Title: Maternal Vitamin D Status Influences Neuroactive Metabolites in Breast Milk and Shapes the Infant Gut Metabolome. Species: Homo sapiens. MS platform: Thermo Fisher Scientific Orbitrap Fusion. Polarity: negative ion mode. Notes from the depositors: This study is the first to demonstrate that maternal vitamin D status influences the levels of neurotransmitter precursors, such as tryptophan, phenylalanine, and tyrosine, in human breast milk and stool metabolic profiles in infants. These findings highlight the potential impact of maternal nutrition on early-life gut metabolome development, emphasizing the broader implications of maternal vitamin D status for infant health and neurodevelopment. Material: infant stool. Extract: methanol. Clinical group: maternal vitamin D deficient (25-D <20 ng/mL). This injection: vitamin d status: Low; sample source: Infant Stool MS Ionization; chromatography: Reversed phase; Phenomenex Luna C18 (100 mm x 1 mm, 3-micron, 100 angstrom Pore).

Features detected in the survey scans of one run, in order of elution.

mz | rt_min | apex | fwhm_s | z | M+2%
132.9234 | 25.29 | 3.2e4 | 37 | - | -
112.9856 | 25.30 | 7.0e4 | 3 | - | -
115.9206 | 25.32 | 8.0e4 | 12 | - | -
192.9288 | 25.32 | 2.6e4 | 94 | - | -
117.9286 | 25.34 | 5.7e4 | 8 | - | -
129.0557 | 25.36 | 2.8e4 | 36 | - | -
100.9335 | 25.37 | 6.0e4 | 7 | - | -
158.0822 | 25.38 | 9.5e4 | 2 | - | -
112.9855 | 25.38 | 7.8e4 | 10 | - | -
145.0506 | 25.38 | 2.2e4 | 17 | - | -
202.0713 | 25.39 | 1.9e4 | 3 | - | -
485.2214 | 25.40 | 6.9e4 | 21 | 1 | 7
362.9825 | 25.40 | 3.6e4 | 6 | - | -
318.9905 | 25.40 | 1.8e4 | 38 | - | -
293.1792 | 25.41 | 3.1e4 | 51 | - | -
117.9286 | 25.41 | 5.3e4 | 9 | - | -
162.9824 | 25.44 | 4.0e4 | 167 | - | -
158.0823 | 25.46 | 1.0e5 | 7 | - | -
362.9556 | 25.46 | 2.8e4 | 12 | - | -
118.9924 | 25.47 | 1.5e4 | 19 | - | -
144.9234 | 25.50 | 8.3e4 | 15 | - | -
100.9335 | 25.50 | 5.8e4 | 13 | - | -
365.2304 | 25.50 | 4.3e4 | 10 | 1 | -
117.0192 | 25.50 | 3.7e4 | 46 | - | -
362.9827 | 25.50 | 3.2e4 | 6 | - | -
443.1736 | 25.50 | 1.7e4 | 12 | - | -
595.4939 | 25.51 | 3.8e4 | 7 | 1 | -
362.9562 | 25.51 | 3.0e4 | 18 | - | -
333.2199 | 25.51 | 1.8e4 | 5 | - | -
134.8946 | 25.51 | 1.8e4 | 7 | - | -
627.5384 | 25.51 | 1.5e4 | 7 | 1 | -
397.1684 | 25.52 | 3.3e4 | 3 | - | -
445.1740 | 25.52 | 3.2e4 | 12 | 1 | -
291.0073 | 25.52 | 1.5e4 | 143 | - | -
145.0506 | 25.55 | 2.1e4 | 13 | - | -
158.0823 | 25.59 | 9.2e4 | 4 | - | -
112.9855 | 25.64 | 7.9e4 | 4 | - | -
100.9335 | 25.64 | 5.3e4 | 3 | - | -
144.9234 | 25.64 | 8.5e4 | 8 | - | -
117.9286 | 25.64 | 5.6e4 | 8 | - | -
362.9557 | 25.64 | 2.9e4 | 9 | - | -
464.3145 | 25.64 | 1.6e4 | 12 | - | -
114.9340 | 25.66 | 2.3e4 | 27 | - | -
146.9233 | 25.68 | 1.7e4 | 68 | - | -
117.9286 | 25.70 | 5.5e4 | 3 | - | -
318.9905 | 25.71 | 1.6e4 | 14 | - | -
375.2932 | 25.72 | 1.9e4 | 11 | - | -
117.9286 | 25.74 | 5.4e4 | 5 | - | -
362.9829 | 25.74 | 2.9e4 | 21 | - | -
218.9861 | 25.74 | 1.7e4 | 140 | - | -
144.9234 | 25.75 | 8.9e4 | 6 | - | -
112.9855 | 25.76 | 7.7e4 | 2 | - | -
100.9335 | 25.76 | 6.7e4 | 8 | - | -
115.9208 | 25.77 | 7.5e4 | 4 | - | -
271.2280 | 25.77 | 4.1e4 | 9 | 1 | -
178.8430 | 25.77 | 2.0e4 | 50 | - | -
112.9855 | 25.80 | 8.1e4 | 12 | - | -
362.9557 | 25.80 | 3.0e4 | 9 | - | -
145.0506 | 25.81 | 1.9e4 | 14 | - | -
362.9559 | 25.83 | 2.9e4 | 11 | - | -
318.9683 | 25.83 | 2.1e4 | 20 | - | -
362.9585 | 25.83 | 2.0e4 | 4 | - | -
318.9705 | 25.83 | 1.7e4 | 8 | - | -
117.9286 | 25.83 | 5.6e4 | 7 | - | -
202.0713 | 25.85 | 1.7e4 | 8 | - | -
132.9234 | 25.86 | 3.2e4 | 4 | - | -
112.9855 | 25.88 | 7.6e4 | 5 | - | -
129.0557 | 25.89 | 2.3e4 | 32 | - | -
115.9206 | 25.89 | 8.9e4 | 9 | - | -
178.8430 | 25.93 | 2.0e4 | 51 | - | -
487.2370 | 25.98 | 2.1e4 | 34 | - | -
318.9686 | 25.98 | 1.6e4 | 10 | - | -
144.0666 | 25.98 | 3.3e4 | 8 | - | -
519.3907 | 26.01 | 5.6e4 | 120 | - | -
117.9286 | 26.01 | 5.6e4 | 2 | - | -
362.9825 | 26.01 | 3.2e4 | 12 | - | -
325.1840 | 26.01 | 2.2e4 | 92 | - | -
318.9905 | 26.01 | 1.8e4 | 14 | - | -
112.9855 | 26.05 | 8.0e4 | 10 | - | -
100.9335 | 26.05 | 7.3e4 | 19 | - | -
132.9234 | 26.06 | 3.4e4 | 15 | - | -
362.9829 | 26.07 | 3.0e4 | 7 | - | -
362.9553 | 26.09 | 2.7e4 | 7 | - | -
318.9688 | 26.11 | 1.9e4 | 15 | - | -
112.9855 | 26.12 | 7.4e4 | 3 | - | -
100.9335 | 26.12 | 6.9e4 | 3 | - | -
351.2024 | 26.13 | 6.4e4 | 88 | - | -
313.2747 | 26.13 | 4.9e4 | 8 | 1 | -
293.1792 | 26.13 | 2.3e4 | 7 | - | -
520.3935 | 26.13 | 1.8e4 | 36 | - | -
118.9268 | 26.13 | 1.6e4 | 26 | - | -
100.9335 | 26.18 | 6.4e4 | 2 | - | -
362.9561 | 26.18 | 3.0e4 | 12 | - | -
145.0506 | 26.20 | 1.9e4 | 39 | - | -
112.9855 | 26.22 | 7.2e4 | 10 | - | -
117.9286 | 26.23 | 5.3e4 | 5 | - | -
115.9207 | 26.25 | 8.9e4 | 4 | - | -
362.9832 | 26.25 | 2.7e4 | 7 | - | -
100.9335 | 26.26 | 6.2e4 | 6 | - | -
318.9688 | 26.26 | 2.1e4 | 21 | - | -
